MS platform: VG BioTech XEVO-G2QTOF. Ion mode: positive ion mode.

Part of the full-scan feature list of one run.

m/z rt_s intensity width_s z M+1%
1039.410 347 2.6e2 6 - -
493.174 347 9.0e1 8 - -
483.202 347 2.1e3 8 1 30
529.209 347 2.0e3 5 - -
1137.362 347 2.0e3 6 1 62
1040.407 347 2.8e2 7 - -
511.197 348 8.5e2 8 - -
1021.389 348 5.9e2 6 1 50
1041.391 348 1.1e2 4 - -
1021.369 349 2.2e2 8 - -
1140.369 351 2.0e2 4 - -
531.223 351 6.1e1 7 - -
449.191 397 1.3e2 4 - -
493.185 397 1.5e3 4 1 32
145.064 398 6.7e1 4 - -
187.071 398 1.0e2 4 - -
511.186 399 6.3e1 3 - -
187.079 399 6.1e1 4 - -
224.166 738 2.5e2 7 - -
122.964 791 2.3e1 7 - -
113.965 806 2.0e1 4 - -
